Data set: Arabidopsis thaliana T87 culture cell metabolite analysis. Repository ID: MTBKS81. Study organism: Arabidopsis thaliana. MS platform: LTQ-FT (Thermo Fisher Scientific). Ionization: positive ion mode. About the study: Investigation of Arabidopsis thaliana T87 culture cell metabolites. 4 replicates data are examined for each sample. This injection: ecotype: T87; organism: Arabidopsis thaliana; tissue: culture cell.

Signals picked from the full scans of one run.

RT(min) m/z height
25.44 1045.577 3.3e4
25.44 266.232 2.3e4
25.44 538.229 2.0e4
25.44 392.468 1.4e4
25.45 931.478 3.6e4
25.45 860.059 2.9e4
25.45 392.217 9.9e3
25.47 1046.202 1.0e4
25.48 295.267 1.8e4
25.51 1397.098 3.0e4
25.51 704.293 1.4e4
25.53 755.361 2.8e4
25.54 249.206 3.1e4
25.56 551.192 4.3e4
25.56 944.357 1.6e4
25.57 748.259 1.5e4
25.61 295.267 1.8e4
25.62 624.230 4.0e4
25.62 589.193 3.6e4
25.62 726.361 1.7e4
25.64 1345.655 2.6e4
25.64 1174.540 1.3e4
25.64 1222.909 1.3e4
25.65 1467.892 5.0e4
25.65 617.262 1.8e4
25.67 266.232 2.1e4
25.68 1467.292 3.5e4
25.68 1467.092 2.9e4
25.68 784.246 2.0e4
25.68 1223.077 1.6e4
25.70 1023.566 5.4e4
25.70 503.192 2.9e4
25.70 1174.831 2.3e4
25.70 932.652 2.1e4
25.70 769.269 1.6e4
25.71 764.314 4.4e4
25.71 1023.522 3.5e4
25.71 1099.254 2.6e4
25.71 1077.333 1.9e4
25.71 1174.401 1.7e4
25.71 1027.849 1.5e4
25.73 1023.668 2.7e4
25.73 930.790 2.6e4
25.73 538.229 2.3e4
25.73 1016.068 1.4e4
25.74 974.972 4.4e4
25.74 730.280 3.1e4
25.74 294.261 2.6e4
25.74 1099.632 2.0e4
25.74 609.218 1.8e4
25.74 1023.623 1.6e4
25.74 552.208 8.4e3
25.76 930.742 4.6e4
25.76 974.831 3.3e4
25.76 930.834 2.7e4
25.76 1175.116 1.8e4
25.76 1025.824 1.5e4
25.77 1023.771 3.7e4
25.77 1279.401 2.7e4
25.77 1099.503 2.7e4
25.77 930.611 2.5e4
25.77 1077.498 2.4e4
25.77 1023.719 2.0e4
25.77 930.518 1.9e4
25.77 1174.977 1.5e4
25.77 1027.727 1.3e4
25.79 1256.578 3.8e4
25.79 1137.304 2.8e4
25.79 890.236 2.7e4
25.79 729.254 1.0e4
25.81 1256.150 3.5e4
25.81 252.217 2.7e4
25.81 271.188 1.4e4
25.81 944.355 1.1e4
25.82 1256.722 3.0e4
25.82 1256.435 2.9e4
25.82 1023.870 1.7e4
25.84 1256.293 4.3e4
25.84 975.259 2.2e4
25.85 252.217 2.1e4
25.85 1026.325 2.1e4
25.87 1307.023 3.2e4
25.87 1493.743 2.8e4
25.87 1099.380 2.8e4
25.87 781.330 2.6e4
25.87 1256.005 2.2e4
25.87 1099.509 2.1e4
25.87 266.232 2.0e4
25.87 1019.472 1.9e4
25.87 1494.603 1.8e4
25.88 974.780 4.6e4
25.88 1494.027 3.6e4
25.88 890.365 2.7e4
25.88 974.923 2.7e4
25.88 1162.465 2.5e4
25.88 1318.117 1.5e4
25.90 1307.274 4.8e4
25.90 1494.458 2.9e4
25.90 1046.018 2.0e4
25.91 1307.650 3.1e4
25.91 1045.919 3.1e4
25.91 1494.171 2.9e4
25.91 1023.422 2.8e4
25.91 1162.019 2.6e4
25.91 1493.883 2.2e4
25.91 1046.117 2.2e4
25.91 1307.898 1.7e4
25.93 1307.148 5.0e4
25.93 1494.313 2.2e4
25.93 1023.823 1.8e4
25.93 989.087 1.7e4
25.94 1307.525 4.9e4
25.94 1162.130 3.2e4
25.94 748.283 1.4e4
25.94 1161.910 1.4e4
25.96 1078.643 2.4e4
25.96 1308.026 2.2e4
25.96 1257.007 1.8e4
25.97 1162.688 2.0e4
25.97 890.537 1.5e4
25.99 1023.673 3.0e4
25.99 1077.337 2.3e4
26.01 1181.816 2.7e4
26.01 1351.501 1.7e4
26.01 1099.383 9.3e3
26.02 490.229 1.8e4
26.02 1182.694 1.4e4
26.04 266.232 1.8e4
26.05 1182.317 4.4e4
26.05 1182.067 4.2e4
26.07 624.231 1.2e4
26.08 1350.937 2.8e4
26.10 1350.791 4.4e4
26.11 965.764 5.4e4
26.13 772.815 5.0e4
26.13 795.573 5.0e4
26.13 817.492 4.9e4
26.13 1182.191 3.1e4
26.14 965.983 4.5e4
26.14 819.710 4.3e4
26.14 901.282 4.2e4
26.14 1181.942 3.8e4
26.14 1001.646 3.5e4
26.14 965.512 3.5e4
26.14 933.705 3.5e4
26.14 1287.071 2.5e4
26.14 1350.501 2.1e4
26.16 901.583 5.3e4
26.16 967.481 5.0e4
26.16 772.900 4.9e4
26.16 1039.902 4.9e4
26.16 845.204 4.7e4
26.16 933.910 4.5e4
26.16 846.641 4.1e4
26.16 872.660 3.9e4
26.16 932.669 3.7e4
26.16 919.493 3.6e4
26.16 1126.553 3.6e4
26.16 861.463 3.4e4
26.16 817.547 3.3e4
26.16 975.987 3.2e4
26.16 700.901 2.7e4
26.17 1001.461 5.1e4
26.17 872.497 5.0e4
26.17 819.468 5.0e4
26.17 872.561 4.9e4
26.17 1126.520 4.5e4
26.17 774.522 4.4e4
26.17 1045.632 4.4e4
26.17 795.365 4.2e4
26.17 1001.756 4.1e4
26.17 872.982 3.4e4
26.17 919.741 3.3e4
26.17 817.607 3.2e4
26.19 981.058 5.2e4
26.19 1045.844 4.8e4
26.19 795.484 4.3e4
26.19 865.581 4.0e4
26.19 249.206 4.0e4
26.19 930.885 3.4e4
26.19 1128.979 2.7e4
26.20 965.837 4.2e4
26.22 735.896 4.5e4
26.22 914.990 4.2e4
26.22 976.190 3.2e4
26.23 731.176 4.3e4
26.23 770.782 3.5e4
26.23 732.495 3.4e4
26.25 1126.602 5.0e4
26.25 932.393 5.0e4
26.25 976.124 3.8e4
26.25 1039.784 3.6e4
26.25 770.993 2.3e4
26.26 919.806 2.6e4
26.28 845.044 4.7e4
26.28 901.478 3.5e4
26.31 774.626 4.0e4
26.31 271.188 1.4e4
26.33 778.292 4.3e4
26.33 770.677 3.4e4
26.33 539.229 1.8e4
26.33 519.187 9.6e3
26.34 718.308 4.1e4
26.34 697.423 2.3e4
26.34 865.462 2.2e4
26.36 1264.299 2.1e4
26.37 772.728 3.3e4
26.39 249.206 3.7e4
26.40 974.920 2.4e4
26.42 974.987 3.4e4
26.43 795.484 3.2e4
26.43 860.519 3.2e4
26.43 914.303 2.8e4
26.43 933.336 2.6e4
26.43 975.057 2.5e4
26.45 528.209 2.0e4
26.45 933.170 1.8e4
26.46 779.297 3.1e4
26.46 812.657 2.8e4
26.48 932.741 3.7e4
26.51 861.462 1.4e4
26.51 535.182 1.1e4
26.52 824.314 1.6e4
26.54 778.293 4.9e4
26.54 915.300 2.7e4
26.54 581.203 1.2e4
26.57 252.217 2.7e4
26.59 249.206 3.5e4
26.59 1039.665 3.0e4
26.60 969.692 2.2e4
26.60 604.240 2.1e4
26.62 865.805 3.2e4
26.62 944.652 2.8e4
26.63 989.490 4.1e4
26.63 944.745 3.8e4
26.63 1041.265 2.7e4
26.65 903.579 4.8e4
26.65 903.537 4.2e4
26.65 944.514 4.2e4
26.65 1093.387 3.9e4
26.65 628.240 3.4e4
26.65 989.396 3.1e4
26.65 944.698 2.9e4
26.65 1038.869 2.8e4
26.65 698.246 2.1e4
26.66 1038.816 4.6e4
26.66 1038.917 4.2e4
26.66 1038.717 3.2e4
26.66 1039.068 3.0e4
26.66 831.334 2.4e4
26.68 989.538 3.9e4
26.68 944.378 3.8e4
26.68 865.933 2.8e4
26.68 799.361 2.6e4
26.68 1093.540 2.5e4
26.68 903.492 2.3e4
26.69 989.682 4.7e4
26.69 831.414 3.9e4
26.69 898.235 3.0e4
26.69 1039.122 2.3e4
26.69 944.331 2.2e4
26.71 1154.295 2.8e4
26.71 1154.351 2.0e4
26.72 944.606 4.8e4
26.72 1093.278 3.7e4
26.72 872.369 3.3e4
26.72 1093.335 2.4e4
26.74 989.348 3.7e4
26.74 799.322 3.5e4
26.75 945.382 2.1e4
26.77 1027.282 3.4e4
26.79 1135.202 4.8e4
26.79 716.292 3.4e4
26.79 799.628 2.6e4
26.79 266.232 2.0e4
26.79 991.731 1.9e4
26.80 681.255 5.2e4
26.82 938.172 5.0e4
26.82 898.830 4.4e4
26.82 1039.018 4.4e4
26.82 1078.498 4.3e4
26.82 1027.375 4.1e4
26.82 898.998 3.8e4
26.82 866.055 3.4e4
26.82 863.117 3.1e4
26.82 1268.524 3.0e4
26.82 980.861 2.7e4
26.83 980.725 5.4e4
26.83 1027.234 4.2e4
26.83 1135.259 3.5e4
26.85 898.958 5.4e4
26.85 1078.700 5.4e4
26.85 1080.553 5.3e4
26.85 938.129 5.3e4
26.85 937.865 5.1e4
26.85 980.633 4.6e4
26.85 989.540 3.0e4
26.85 829.732 2.7e4
26.86 980.402 5.1e4
26.86 898.873 4.9e4
26.86 980.588 4.6e4
26.86 980.495 4.2e4
26.86 1135.314 4.1e4
26.86 899.038 3.5e4
26.88 898.789 4.0e4
26.88 982.544 3.3e4
26.89 822.298 2.3e4
26.91 937.910 3.5e4
26.91 1078.349 2.2e4
26.92 1027.326 4.1e4
26.92 1027.088 3.3e4
26.92 863.157 3.2e4
26.92 698.246 2.9e4
26.92 1135.362 1.7e4
26.94 1078.546 5.4e4
26.94 1018.040 4.2e4
26.94 1198.440 2.5e4
26.95 1078.593 4.3e4
26.97 938.041 2.5e4
26.97 778.293 1.3e4
26.98 1026.997 2.0e4
27.00 503.175 1.9e4
27.01 1019.357 2.2e4
27.01 524.154 1.5e4
27.03 929.702 2.6e4
27.04 295.267 2.3e4
27.06 1309.116 1.6e4
27.08 519.199 1.4e4
27.09 980.496 3.5e4
27.09 252.216 2.8e4
27.11 313.112 1.2e4
27.14 626.208 2.5e4
27.14 295.267 1.9e4
27.17 898.875 2.0e4
27.18 1048.288 2.0e4
27.20 938.085 3.5e4
27.24 980.679 1.9e4
27.26 968.938 3.6e4
27.26 249.206 3.5e4
27.26 1061.377 3.0e4
27.26 252.217 2.8e4
27.26 266.232 1.5e4
27.27 875.443 3.2e4
27.27 1090.050 2.3e4
27.27 295.267 1.9e4
27.29 968.769 2.6e4
27.29 1025.639 1.9e4
27.29 969.210 1.7e4
27.30 836.275 1.9e4
27.30 1089.927 1.9e4
27.30 1025.815 1.6e4
27.34 918.151 2.2e4
27.35 793.330 4.0e4
27.35 1025.757 2.6e4
27.37 764.314 2.4e4
27.37 252.217 2.3e4
27.38 628.240 1.8e4
27.40 457.208 4.9e4
27.41 624.230 2.6e4
27.41 730.272 1.7e4
27.52 249.206 3.7e4
27.76 249.206 3.8e4
27.94 479.190 3.9e4
27.99 640.204 4.6e4
28.02 1201.504 4.7e4
28.03 1201.076 3.4e4
28.05 1051.505 4.1e4
28.06 1121.070 5.0e4
28.06 1074.927 4.4e4
28.06 1121.204 3.8e4
28.11 1053.881 4.5e4
28.11 1124.275 3.6e4
28.12 1305.550 5.3e4
28.12 1142.107 4.8e4
28.12 1053.693 4.1e4
28.12 249.206 3.8e4
28.14 1201.217 4.9e4
28.14 991.711 4.9e4
28.15 1015.541 3.7e4
28.17 1218.651 4.3e4
28.24 989.295 4.8e4
28.34 793.331 3.0e4
28.34 252.217 2.5e4
28.40 1051.316 4.9e4
28.82 885.954 5.0e4
29.01 924.566 5.2e4
29.15 933.663 4.0e4
29.20 1052.944 4.5e4
29.21 890.325 3.2e4
29.24 873.653 4.5e4
29.56 1009.083 4.7e4
29.83 931.578 2.5e4
29.91 551.192 5.3e4
30.00 252.217 2.7e4
30.06 302.102 3.9e4
30.23 249.206 4.0e4
30.23 252.217 3.4e4
30.23 905.585 2.9e4
30.41 905.590 3.9e4
30.44 944.873 5.2e4
